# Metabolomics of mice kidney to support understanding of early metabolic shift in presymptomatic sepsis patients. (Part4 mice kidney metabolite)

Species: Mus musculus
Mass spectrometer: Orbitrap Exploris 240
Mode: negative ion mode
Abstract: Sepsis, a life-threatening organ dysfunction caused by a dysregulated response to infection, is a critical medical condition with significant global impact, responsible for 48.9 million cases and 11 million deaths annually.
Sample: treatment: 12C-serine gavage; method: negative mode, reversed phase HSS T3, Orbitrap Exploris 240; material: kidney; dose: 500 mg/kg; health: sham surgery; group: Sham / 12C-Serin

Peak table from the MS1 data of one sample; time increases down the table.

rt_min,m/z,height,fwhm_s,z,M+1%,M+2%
7.09,317.067,6.0e4,3,-,-,-
7.09,415.235,5.6e4,3,-,-,-
7.09,441.308,4.7e4,2,-,-,-
7.09,363.166,4.5e4,3,-,-,-
7.10,144.045,3.2e5,3,-,-,-
7.10,447.261,2.7e5,3,1,23,-
7.10,825.419,2.1e5,3,2,77,-
7.10,510.257,2.1e5,3,1,31,-
7.10,378.203,1.7e5,3,-,-,-
7.10,506.245,8.5e4,3,-,-,-
7.10,656.399,6.7e4,3,-,-,-
7.10,412.187,5.7e4,3,-,-,-
7.11,227.092,3.3e5,3,-,-,-
7.11,184.098,1.4e5,3,-,-,-
7.11,214.108,1.4e5,3,-,-,-
7.11,257.103,4.7e4,3,-,-,-
7.12,656.295,1.5e5,3,1,37,-
7.12,578.280,1.2e5,3,-,-,-
7.12,254.140,1.0e5,3,-,-,-
7.12,605.299,1.0e5,3,-,-,-
7.12,696.892,9.3e4,3,2,74,-
7.12,542.303,9.1e4,3,-,-,-
7.12,588.307,9.1e4,3,-,-,-
7.12,627.354,5.4e4,3,-,-,-
7.12,408.195,4.6e4,5,-,-,-
7.13,619.296,2.1e5,3,1,36,-
7.13,541.283,2.1e5,4,-,-,-
7.13,505.303,1.5e5,3,-,-,-
7.13,200.129,1.0e5,3,-,-,-
7.13,551.309,9.3e4,3,-,-,-
7.13,621.327,9.1e4,3,-,-,-
7.13,178.051,7.6e4,3,-,-,-
7.13,564.286,6.4e4,2,-,-,-
7.13,843.902,5.3e4,3,2,129,-
7.14,443.288,1.1e5,3,-,-,-
7.14,167.071,5.9e4,3,-,-,-
7.14,253.145,5.5e4,3,-,-,-
7.15,243.124,1.1e5,5,-,-,-
7.15,179.035,8.0e4,3,-,-,-
7.15,459.246,4.8e4,3,-,-,-
7.16,486.207,9.5e4,3,-,-,-
7.16,343.140,9.0e4,3,-,-,-
7.16,473.298,7.5e4,5,-,-,-
7.16,591.314,6.8e4,3,-,-,-
7.16,552.318,5.5e4,3,-,-,-
7.16,463.270,5.2e4,5,-,-,-
7.16,427.293,5.0e4,5,-,-,-
7.18,490.217,1.4e5,3,-,-,-
7.18,832.427,1.0e5,3,1,46,-
7.18,470.249,9.1e4,7,1,26,-
7.18,116.035,8.4e4,3,-,-,-
7.18,415.256,7.6e4,3,-,-,-
7.18,529.249,6.9e4,3,-,-,-
7.18,451.233,5.3e4,3,-,-,-
7.18,219.066,5.0e4,3,-,-,-
7.18,443.252,4.7e4,3,-,-,-
7.19,195.103,8.4e4,3,-,-,-
7.19,141.092,8.3e4,3,-,-,-
7.19,151.113,7.9e4,3,-,-,-
7.19,415.236,7.1e4,3,-,-,-
7.20,527.270,1.0e5,3,-,-,-
7.20,342.240,1.0e5,3,-,-,-
7.20,388.245,8.8e4,3,-,-,-
7.20,822.473,6.7e4,3,-,-,-
7.20,413.277,6.4e4,4,-,-,-
7.20,231.124,6.1e4,3,-,-,-
7.22,895.979,1.7e5,3,2,89,-
7.22,335.111,1.4e5,3,-,-,-
7.22,635.341,1.3e5,3,-,-,-
7.22,918.982,8.7e4,3,2,91,-
7.22,671.320,7.1e4,3,1,45,-
7.22,102.934,5.1e4,23,-,-,-
7.23,406.198,3.0e5,3,1,19,-
7.23,575.270,1.1e5,3,1,32,-
7.23,507.283,6.7e4,4,-,-,-
7.23,461.277,5.8e4,3,-,-,-
7.23,524.272,5.8e4,3,-,-,-
7.23,249.957,5.8e4,2,-,-,-
7.23,497.254,5.5e4,3,-,-,-
7.23,175.097,5.4e4,3,-,-,-
7.23,256.155,4.5e4,3,-,-,-
7.24,360.239,1.8e5,3,-,-,-
7.24,183.005,1.3e5,3,-,-,-
7.24,268.155,1.0e5,3,-,-,-
7.24,167.108,9.4e4,4,-,-,-
7.24,545.262,5.9e4,3,-,-,-
7.24,121.029,4.8e4,7,-,-,-
7.25,390.240,2.6e5,5,1,25,-
7.25,185.082,1.7e5,5,-,-,-
7.25,243.124,1.6e5,4,-,-,-
7.25,249.032,1.3e5,3,-,-,-
7.25,684.395,1.2e5,3,-,-,-
7.25,910.526,6.4e4,3,-,-,-
7.25,477.272,5.3e4,3,-,-,-
7.25,504.232,5.1e4,4,-,-,-
7.26,611.414,1.7e5,3,1,34,-
7.26,925.989,9.1e4,3,2,100,-
7.26,189.113,5.1e4,9,-,-,-
7.27,270.020,1.9e5,3,-,-,-
7.27,299.934,1.2e5,3,-,-,-
7.27,527.270,1.1e5,3,1,23,-
7.27,449.254,8.8e4,3,-,-,-
7.27,459.283,8.8e4,3,-,-,-
7.27,299.096,6.1e4,3,-,-,-
7.27,476.273,5.4e4,2,-,-,-
7.27,247.963,5.0e4,4,-,-,-
7.29,241.039,2.8e5,3,-,-,-
7.29,125.097,2.4e5,3,-,-,-
7.29,339.956,1.7e5,3,-,-,-
7.29,332.020,1.6e5,3,-,-,-
7.29,209.079,1.2e5,3,-,-,-
7.29,287.023,1.0e5,3,-,-,-
7.29,224.027,9.5e4,3,-,-,-
7.29,844.385,8.9e4,2,-,-,-
7.29,328.026,7.0e4,3,-,-,-
7.29,225.025,6.8e4,3,-,-,-
7.29,329.927,5.2e4,3,-,-,-
7.29,277.067,4.8e4,3,-,-,-
7.31,510.330,1.2e5,3,-,-,-
7.31,255.070,6.9e4,3,-,-,-
7.31,155.071,4.8e4,3,-,-,-
7.32,487.314,2.0e5,3,-,-,-
7.32,555.302,1.8e5,3,-,-,-
7.32,477.286,1.4e5,2,-,-,-
7.32,348.051,1.2e5,3,-,-,-
7.32,504.304,1.0e5,3,-,-,-
7.32,970.468,5.9e4,3,-,-,-
7.33,441.308,1.0e5,3,-,-,-
7.33,271.166,8.9e4,3,-,-,-
7.33,525.273,7.1e4,3,-,-,-
7.33,356.255,5.9e4,5,-,-,-
7.33,402.261,5.8e4,5,-,-,-
7.33,275.150,5.2e4,3,-,-,-
7.34,734.410,1.6e5,3,-,-,-
7.34,717.394,1.6e5,3,-,-,-
7.34,145.087,9.7e4,3,-,-,-
7.34,759.877,7.0e4,3,-,-,-
7.36,214.145,3.0e5,3,1,12,-
7.36,101.934,1.9e5,25,-,-,-
7.36,303.145,6.5e4,3,-,-,-
7.39,236.096,3.2e5,3,-,-,-
7.39,199.098,1.5e5,4,-,-,-
7.39,357.196,1.1e5,3,-,-,-
7.39,255.063,9.0e4,3,-,-,-
7.39,371.255,8.6e4,3,-,-,-
7.39,535.318,6.0e4,3,-,-,-
7.39,805.446,4.9e4,3,-,-,-
7.40,241.039,1.5e5,3,-,-,-
7.40,241.073,1.4e5,3,-,-,-
7.40,225.025,6.9e4,3,-,-,-
7.41,287.198,3.4e5,3,1,18,-
7.41,671.435,2.9e5,3,1,34,-
7.41,661.407,2.0e5,3,1,42,29
7.41,739.423,1.9e5,3,1,32,-
7.41,688.427,1.4e5,3,1,45,-
7.41,385.961,1.3e5,3,-,-,-
7.41,684.413,9.2e4,3,-,-,-
7.41,609.399,8.3e4,3,-,-,-
7.41,224.028,8.0e4,3,-,-,-
7.42,185.082,1.3e5,3,-,-,-
7.42,283.061,6.7e4,3,-,-,-
7.42,245.139,4.5e4,3,-,-,-
7.43,210.077,6.2e4,3,-,-,-
7.44,251.129,5.5e4,3,-,-,-
7.44,243.171,4.7e4,3,-,-,-
7.44,313.112,4.6e4,3,-,-,-
7.45,300.026,6.6e4,3,-,-,-
7.46,299.027,2.8e5,3,-,-,-
7.46,271.061,2.2e5,3,-,-,-
7.46,403.197,7.3e4,4,-,-,-
7.49,165.979,2.2e5,3,-,-,-
7.49,303.087,1.0e5,3,-,-,-
7.49,386.230,9.9e4,3,1,21,-
7.50,159.103,9.1e4,3,-,-,-
7.51,168.103,7.0e4,3,-,-,-
7.51,213.113,6.2e4,3,-,-,-
7.51,241.039,5.1e4,3,-,-,-
7.53,655.368,7.0e4,3,-,-,-
7.53,271.155,6.3e4,3,-,-,-
7.54,518.179,3.0e5,3,1,23,-
7.54,467.182,1.3e5,3,-,-,-
7.54,185.118,1.2e5,3,-,-,-
7.54,440.163,1.1e5,3,-,-,-
7.54,294.065,7.6e4,3,-,-,-
7.54,463.169,5.9e4,3,-,-,-
7.55,188.951,1.1e5,3,-,-,-
7.55,190.949,9.3e4,3,-,-,-
7.55,144.962,8.9e4,3,-,-,-
7.58,417.213,1.4e5,3,1,23,-
7.58,257.176,6.6e4,5,-,-,-
7.59,250.976,1.8e5,3,-,-,-
7.59,134.987,1.4e5,3,-,-,-
7.59,345.155,1.4e5,3,-,-,-
7.59,287.150,1.1e5,3,-,-,-
7.59,152.035,8.3e4,3,-,-,-
7.61,159.103,5.3e4,3,-,-,-
7.62,251.096,8.1e4,3,-,-,-
7.64,221.082,8.8e4,3,-,-,-
7.64,384.861,7.5e4,85,-,-,-
7.64,239.129,5.2e4,8,-,-,-
